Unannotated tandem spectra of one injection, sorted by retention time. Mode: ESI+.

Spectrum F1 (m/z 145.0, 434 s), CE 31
85.1 ... 68;
86.2 ... 4;
99.1 ... 19;
102.0 ... 3;
103.2 ... 4;
127.0 ... 100

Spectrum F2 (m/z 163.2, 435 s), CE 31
89.1 ... 30;
101.1 ... 7;
105.1 ... 6;
107.2 ... 100;
117.1 ... 26;
118.1 ... 3;
119.0 ... 8;
121.2 ... 4;
127.1 ... 6;
131.0 ... 5;
132.0 ... 7;
134.0 ... 6;
135.0 ... 8;
136.0 ... 7;
144.1 ... 8;
145.1 ... 39;
146.0 ... 59;
147.2 ... 8

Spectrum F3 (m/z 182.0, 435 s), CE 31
133.1 ... 46;
134.1 ... 100;
135.1 ... 36;
136.1 ... 6;
153.1 ... 4;
154.1 ... 11;
163.3 ... 16;
164.0 ... 40

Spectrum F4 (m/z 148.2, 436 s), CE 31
88.2 ... 5;
101.2 ... 11;
102.1 ... 43;
121.1 ... 4;
129.1 ... 43;
130.1 ... 100;
131.1 ... 6

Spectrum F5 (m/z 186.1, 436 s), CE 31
77.1 ... 6;
95.0 ... 9;
104.1 ... 11;
110.1 ... 36;
111.1 ... 5;
120.1 ... 13;
123.2 ... 9;
126.1 ... 4;
139.1 ... 10;
140.1 ... 6;
142.4 ... 4;
143.1 ... 14;
146.0 ... 4;
149.1 ... 3;
151.1 ... 6;
157.0 ... 12;
158.2 ... 4;
167.1 ... 44;
168.1 ... 23;
169.0 ... 41;
170.0 ... 100

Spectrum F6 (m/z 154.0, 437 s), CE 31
93.1 ... 5;
95.2 ... 9;
107.1 ... 8;
108.2 ... 3;
109.2 ... 14;
121.1 ... 6;
125.1 ... 8;
126.1 ... 4;
135.3 ... 47;
136.0 ... 100;
137.1 ... 3

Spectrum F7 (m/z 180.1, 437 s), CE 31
132.1 ... 5;
133.1 ... 54;
134.2 ... 66;
135.1 ... 14;
138.2 ... 3;
145.0 ... 4;
151.0 ... 25;
152.1 ... 27;
161.3 ... 19;
162.0 ... 51;
163.2 ... 100;
165.2 ... 3

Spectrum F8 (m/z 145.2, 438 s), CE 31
85.1 ... 74;
86.1 ... 5;
99.1 ... 22;
102.0 ... 3;
103.2 ... 5;
127.0 ... 100

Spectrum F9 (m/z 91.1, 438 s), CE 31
72.1 ... 6;
73.2 ... 100

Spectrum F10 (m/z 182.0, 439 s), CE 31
133.1 ... 51;
134.1 ... 100;
135.1 ... 39;
136.2 ... 7;
153.1 ... 4;
154.1 ... 11;
162.0 ... 3;
163.2 ... 16;
164.0 ... 45;
165.0 ... 3

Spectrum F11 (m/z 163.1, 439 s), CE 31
89.1 ... 30;
101.2 ... 7;
107.1 ... 100;
117.1 ... 20;
119.1 ... 7;
127.1 ... 4;
131.2 ... 5;
132.0 ... 8;
134.0 ... 5;
135.1 ... 6;
144.0 ... 14;
145.0 ... 25;
146.0 ... 23;
147.1 ... 5

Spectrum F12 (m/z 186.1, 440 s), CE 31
77.1 ... 7;
95.1 ... 8;
104.1 ... 9;
110.1 ... 40;
111.2 ... 6;
120.1 ... 13;
123.2 ... 7;
126.1 ... 4;
138.2 ... 4;
139.1 ... 10;
140.2 ... 7;
142.3 ... 3;
143.0 ... 18;
149.1 ... 3;
151.1 ... 5;
157.0 ... 12;
158.1 ... 4;
167.1 ... 47;
168.1 ... 22;
169.1 ... 46;
170.1 ... 100

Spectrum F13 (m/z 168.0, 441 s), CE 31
81.0 ... 4;
97.1 ... 4;
105.1 ... 4;
106.6 ... 5;
107.3 ... 9;
109.1 ... 6;
111.2 ... 3;
121.1 ... 58;
122.2 ... 18;
123.2 ... 17;
124.2 ... 6;
125.2 ... 20;
126.2 ... 10;
131.2 ... 4;
132.2 ... 3;
136.1 ... 3;
137.1 ... 4;
139.0 ... 35;
140.1 ... 35;
148.2 ... 3;
149.1 ... 63;
150.0 ... 100;
151.1 ... 30

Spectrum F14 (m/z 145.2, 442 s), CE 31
85.1 ... 85;
86.2 ... 5;
99.1 ... 19;
103.2 ... 4;
127.0 ... 100

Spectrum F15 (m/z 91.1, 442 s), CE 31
63.2 ... 4;
72.6 ... 12;
73.2 ... 100

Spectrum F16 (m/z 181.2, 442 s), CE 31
133.2 ... 58;
134.1 ... 100;
135.1 ... 33;
136.1 ... 3;
149.1 ... 4;
152.1 ... 8;
153.1 ... 5;
154.1 ... 5;
162.1 ... 8;
163.1 ... 16;
164.1 ... 6

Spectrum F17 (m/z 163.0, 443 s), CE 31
89.1 ... 30;
101.2 ... 8;
103.1 ... 3;
107.1 ... 100;
117.1 ... 20;
118.1 ... 4;
119.0 ... 6;
121.1 ... 3;
127.1 ... 3;
131.0 ... 5;
132.0 ... 16;
134.0 ... 8;
135.0 ... 7;
144.0 ... 13;
145.0 ... 26;
146.1 ... 18;
147.1 ... 5

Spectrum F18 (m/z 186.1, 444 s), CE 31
77.1 ... 8;
95.1 ... 10;
104.1 ... 11;
110.1 ... 51;
111.2 ... 7;
120.1 ... 14;
123.2 ... 8;
125.1 ... 3;
126.2 ... 4;
138.4 ... 4;
139.1 ... 12;
140.1 ... 11;
141.1 ... 3;
142.9 ... 20;
149.1 ... 4;
151.0 ... 7;
153.1 ... 3;
157.1 ... 11;
158.1 ... 5;
167.1 ... 55;
168.1 ... 25;
169.0 ... 46;
170.0 ... 100

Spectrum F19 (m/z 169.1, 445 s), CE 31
107.1 ... 6;
109.1 ... 9;
122.1 ... 3;
123.2 ... 18;
140.1 ... 6;
141.1 ... 51;
150.3 ... 20;
151.1 ... 100;
152.2 ... 5

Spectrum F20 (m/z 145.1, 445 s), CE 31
85.1 ... 91;
86.1 ... 6;
99.1 ... 18;
103.2 ... 4;
127.0 ... 100

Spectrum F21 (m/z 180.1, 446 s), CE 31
104.9 ... 3;
123.2 ... 4;
132.2 ... 9;
133.1 ... 71;
134.1 ... 71;
135.2 ... 21;
137.1 ... 4;
138.1 ... 4;
145.1 ... 5;
146.9 ... 6;
148.0 ... 3;
150.3 ... 3;
151.1 ... 29;
152.1 ... 34;
153.0 ... 4;
161.1 ... 18;
162.0 ... 57;
163.1 ... 100;
165.2 ... 3

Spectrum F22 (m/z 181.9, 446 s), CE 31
133.1 ... 42;
134.1 ... 100;
135.1 ... 40;
136.1 ... 7;
149.0 ... 3;
153.1 ... 3;
154.1 ... 9;
162.0 ... 4;
163.2 ... 13;
164.0 ... 24

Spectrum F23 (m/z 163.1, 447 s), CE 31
89.1 ... 25;
101.0 ... 7;
105.0 ... 7;
107.1 ... 100;
116.2 ... 4;
117.1 ... 24;
118.0 ... 11;
119.0 ... 7;
121.2 ... 4;
127.1 ... 4;
131.1 ... 10;
132.0 ... 39;
134.0 ... 25;
135.0 ... 8;
136.0 ... 3;
144.1 ... 6;
145.1 ... 27;
146.0 ... 20;
147.1 ... 8

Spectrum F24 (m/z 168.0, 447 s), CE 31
97.1 ... 3;
105.1 ... 5;
107.1 ... 7;
109.1 ... 3;
111.2 ... 3;
120.3 ... 4;
121.1 ... 36;
122.2 ... 16;
123.1 ... 11;
124.1 ... 5;
125.1 ... 7;
126.0 ... 7;
131.2 ... 3;
135.0 ... 6;
139.1 ... 30;
140.1 ... 21;
141.1 ... 3;
149.0 ... 47;
150.0 ... 100;
151.1 ... 20

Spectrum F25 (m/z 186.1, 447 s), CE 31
77.1 ... 6;
95.1 ... 9;
100.2 ... 3;
104.1 ... 11;
110.1 ... 41;
111.2 ... 6;
120.1 ... 12;
123.2 ... 8;
138.3 ... 5;
139.2 ... 10;
140.2 ... 7;
143.0 ... 17;
149.1 ... 3;
151.2 ... 6;
153.1 ... 3;
157.1 ... 10;
158.2 ... 5;
167.1 ... 47;
168.2 ... 29;
169.1 ... 43;
170.0 ... 100

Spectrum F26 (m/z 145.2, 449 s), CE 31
85.1 ... 100;
86.1 ... 6;
99.1 ... 15;
103.2 ... 5;
127.1 ... 86

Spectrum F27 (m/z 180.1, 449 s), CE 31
105.2 ... 4;
121.2 ... 3;
132.2 ... 10;
133.1 ... 69;
134.2 ... 72;
135.2 ... 18;
137.2 ... 4;
138.2 ... 3;
145.1 ... 5;
147.0 ... 5;
151.0 ... 26;
152.0 ... 29;
153.2 ... 3;
161.3 ... 19;
162.1 ... 51;
163.1 ... 100;
165.1 ... 3

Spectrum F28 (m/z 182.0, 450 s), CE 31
133.2 ... 52;
134.2 ... 100;
135.1 ... 39;
136.1 ... 6;
149.0 ... 3;
153.1 ... 3;
154.1 ... 11;
162.1 ... 3;
163.3 ... 13;
164.0 ... 18;
165.1 ... 3

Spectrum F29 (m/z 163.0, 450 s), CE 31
89.1 ... 24;
101.1 ... 5;
105.1 ... 4;
107.1 ... 100;
116.2 ... 4;
117.1 ... 18;
118.0 ... 9;
119.1 ... 6;
129.9 ... 4;
131.0 ... 8;
132.0 ... 31;
134.0 ... 20;
135.1 ... 5;
144.0 ... 10;
145.1 ... 22;
146.0 ... 9;
147.2 ... 5

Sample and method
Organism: Rattus norvegicus
Instrument: Thermo Q Exactive Orbitrap
Method: positive mode, reversed phase C18-PFP
Material: brain tissue
This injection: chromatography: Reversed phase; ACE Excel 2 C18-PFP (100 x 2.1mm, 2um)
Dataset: Cocaine administration and withdrawal
Repository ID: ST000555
